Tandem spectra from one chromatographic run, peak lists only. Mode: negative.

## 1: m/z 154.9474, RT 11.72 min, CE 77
x=59.014 y=72, x=76.970 y=22, x=94.980 y=5, x=154.947 y=100.

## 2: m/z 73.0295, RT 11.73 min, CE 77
x=44.998 y=2, x=73.030 y=100.

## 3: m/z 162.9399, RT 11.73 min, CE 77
x=45.994 y=3, x=61.988 y=100, x=116.921 y=6, x=118.993 y=47, x=119.050 y=4, x=135.946 y=3.

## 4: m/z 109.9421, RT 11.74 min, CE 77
x=41.999 y=9, x=57.014 y=2, x=106.912 y=2, x=109.942 y=100.

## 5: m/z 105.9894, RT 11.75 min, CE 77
x=45.994 y=3, x=59.997 y=100, x=105.990 y=27.

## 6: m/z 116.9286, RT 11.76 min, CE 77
x=99.926 y=29, x=116.929 y=100.

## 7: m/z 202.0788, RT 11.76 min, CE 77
x=52.985 y=31, x=61.959 y=31, x=61.988 y=46, x=66.010 y=35, x=84.897 y=30, x=96.960 y=35, x=100.926 y=35, x=114.959 y=31, x=117.929 y=100, x=119.017 y=52, x=121.062 y=30, x=137.940 y=83, x=147.098 y=31, x=159.010 y=43.

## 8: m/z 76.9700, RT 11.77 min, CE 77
x=59.967 y=8, x=76.970 y=100.

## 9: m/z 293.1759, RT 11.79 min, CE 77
x=71.014 y=8, x=79.957 y=4, x=96.960 y=11, x=154.948 y=6, x=192.116 y=7, x=214.914 y=12, x=220.147 y=50, x=221.155 y=100, x=232.925 y=8, x=235.134 y=5, x=236.105 y=82, x=274.881 y=60, x=275.881 y=7, x=293.179 y=12.

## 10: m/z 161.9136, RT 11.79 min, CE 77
x=61.988 y=20, x=99.926 y=29, x=115.921 y=100, x=134.047 y=4, x=161.914 y=20.

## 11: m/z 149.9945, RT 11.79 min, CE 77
x=41.999 y=100, x=78.959 y=40, x=103.984 y=8, x=106.005 y=63, x=114.937 y=16, x=119.906 y=30, x=132.996 y=13, x=144.128 y=8, x=149.995 y=61.

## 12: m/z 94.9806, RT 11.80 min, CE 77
x=75.962 y=3, x=76.970 y=100, x=94.981 y=68.

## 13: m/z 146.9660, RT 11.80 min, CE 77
x=45.993 y=3, x=61.988 y=100.

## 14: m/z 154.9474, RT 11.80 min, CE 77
x=59.014 y=77, x=76.970 y=21, x=94.981 y=3, x=154.947 y=100.

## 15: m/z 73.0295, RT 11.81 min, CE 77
x=44.998 y=1, x=73.030 y=100.

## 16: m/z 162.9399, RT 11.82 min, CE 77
x=61.988 y=100, x=116.921 y=6, x=118.993 y=40, x=135.945 y=3.

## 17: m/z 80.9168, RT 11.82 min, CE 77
x=40.011 y=2, x=74.898 y=1, x=74.991 y=1, x=80.917 y=100.

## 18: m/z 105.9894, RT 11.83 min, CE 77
x=45.994 y=4, x=59.997 y=100, x=105.989 y=32.

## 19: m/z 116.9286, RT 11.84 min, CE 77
x=99.926 y=29, x=116.929 y=100.

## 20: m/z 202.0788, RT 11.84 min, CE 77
x=49.897 y=34, x=66.010 y=49, x=89.000 y=34, x=100.926 y=54, x=105.942 y=36, x=117.929 y=84, x=137.941 y=100, x=155.945 y=41, x=159.010 y=45.

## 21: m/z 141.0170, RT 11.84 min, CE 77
x=41.999 y=3, x=59.014 y=100, x=61.988 y=5, x=110.940 y=6.

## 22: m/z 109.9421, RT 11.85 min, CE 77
x=41.999 y=4, x=109.942 y=100.

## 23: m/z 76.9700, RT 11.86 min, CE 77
x=59.967 y=7, x=76.970 y=100.

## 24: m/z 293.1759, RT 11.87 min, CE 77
x=71.014 y=9, x=96.960 y=11, x=126.905 y=7, x=154.948 y=8, x=192.116 y=5, x=194.940 y=4, x=214.914 y=13, x=220.147 y=65, x=221.155 y=100, x=232.925 y=9, x=236.106 y=88, x=274.881 y=77, x=275.881 y=7, x=293.178 y=12.

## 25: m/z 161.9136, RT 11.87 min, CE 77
x=61.988 y=14, x=99.926 y=18, x=115.921 y=100, x=134.048 y=3, x=161.914 y=21.

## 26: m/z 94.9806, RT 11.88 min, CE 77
x=76.970 y=100, x=94.981 y=69.

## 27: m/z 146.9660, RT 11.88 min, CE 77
x=45.993 y=3, x=61.988 y=100.

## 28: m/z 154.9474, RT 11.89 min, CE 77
x=59.014 y=83, x=76.970 y=20, x=94.981 y=3, x=154.948 y=100.

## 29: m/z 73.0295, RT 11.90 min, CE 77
x=72.993 y=4, x=73.030 y=100.

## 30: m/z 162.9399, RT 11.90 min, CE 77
x=45.994 y=4, x=61.988 y=100, x=116.921 y=5, x=118.993 y=35.

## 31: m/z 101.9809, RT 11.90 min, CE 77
x=45.994 y=8, x=61.914 y=5, x=61.988 y=100, x=74.025 y=6.

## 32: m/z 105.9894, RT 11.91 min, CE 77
x=45.993 y=3, x=59.997 y=100, x=105.990 y=28.

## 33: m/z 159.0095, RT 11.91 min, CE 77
x=59.014 y=29, x=60.975 y=23, x=64.908 y=12, x=68.043 y=11, x=76.970 y=31, x=99.926 y=13, x=119.017 y=100, x=129.057 y=11, x=159.010 y=100.

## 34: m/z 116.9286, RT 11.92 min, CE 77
x=99.926 y=28, x=116.929 y=100.

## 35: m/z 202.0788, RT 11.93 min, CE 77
x=61.025 y=24, x=61.988 y=36, x=62.092 y=25, x=72.934 y=23, x=76.970 y=24, x=86.886 y=23, x=95.999 y=26, x=117.929 y=100, x=137.941 y=49, x=189.868 y=25.

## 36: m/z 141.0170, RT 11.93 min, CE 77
x=59.014 y=100, x=61.988 y=3, x=110.940 y=5.

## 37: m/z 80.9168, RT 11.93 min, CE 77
x=44.735 y=2, x=48.470 y=1, x=48.880 y=1, x=63.846 y=1, x=68.177 y=1, x=70.793 y=1, x=80.917 y=100.

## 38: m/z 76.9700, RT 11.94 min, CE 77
x=59.967 y=6, x=76.970 y=100.

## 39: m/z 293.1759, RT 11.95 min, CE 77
x=71.014 y=7, x=96.960 y=11, x=126.905 y=6, x=154.948 y=7, x=192.116 y=7, x=207.139 y=5, x=214.915 y=16, x=220.147 y=53, x=221.155 y=100, x=232.925 y=8, x=236.105 y=86, x=274.881 y=63, x=275.881 y=10, x=293.180 y=11.

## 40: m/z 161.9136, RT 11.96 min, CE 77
x=61.988 y=23, x=99.926 y=24, x=115.921 y=100, x=118.992 y=3, x=161.913 y=21.

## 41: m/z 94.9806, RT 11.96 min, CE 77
x=76.970 y=100, x=94.981 y=68.

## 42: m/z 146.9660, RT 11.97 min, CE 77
x=61.988 y=100.

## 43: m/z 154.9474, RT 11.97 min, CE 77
x=59.014 y=79, x=76.970 y=23, x=94.981 y=3, x=154.947 y=100.

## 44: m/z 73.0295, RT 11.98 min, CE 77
x=72.993 y=3, x=73.030 y=100.

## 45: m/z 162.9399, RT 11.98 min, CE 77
x=45.994 y=5, x=61.988 y=100, x=116.921 y=6, x=118.993 y=34, x=119.050 y=4.

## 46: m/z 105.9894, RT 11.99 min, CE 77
x=45.994 y=5, x=57.982 y=3, x=59.997 y=100, x=105.990 y=28.

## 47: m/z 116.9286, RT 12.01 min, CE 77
x=43.534 y=1, x=43.590 y=1, x=56.057 y=1, x=61.468 y=1, x=66.205 y=1, x=83.686 y=2, x=99.926 y=29, x=116.929 y=100.

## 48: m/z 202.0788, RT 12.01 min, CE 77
x=53.043 y=95, x=72.927 y=92, x=106.889 y=100, x=140.934 y=95, x=193.895 y=93.

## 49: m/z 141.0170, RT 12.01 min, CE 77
x=40.088 y=18, x=42.350 y=17, x=42.569 y=17, x=45.474 y=15, x=46.575 y=17, x=58.339 y=18, x=59.014 y=100, x=91.520 y=16, x=96.219 y=17, x=97.114 y=15, x=110.420 y=17, x=120.262 y=18.

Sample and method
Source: Mus musculus
Instrument: Thermo orbitrap exploris 240
Preparation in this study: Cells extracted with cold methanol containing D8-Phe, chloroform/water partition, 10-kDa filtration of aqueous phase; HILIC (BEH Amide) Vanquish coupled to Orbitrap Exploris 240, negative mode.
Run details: time: 6 h; genotype: control (empty vector); material: differentiated brown adipocytes; treatment: 13C-labelled BCAA (Leu, Ile, Val) tracer; Cell
Title: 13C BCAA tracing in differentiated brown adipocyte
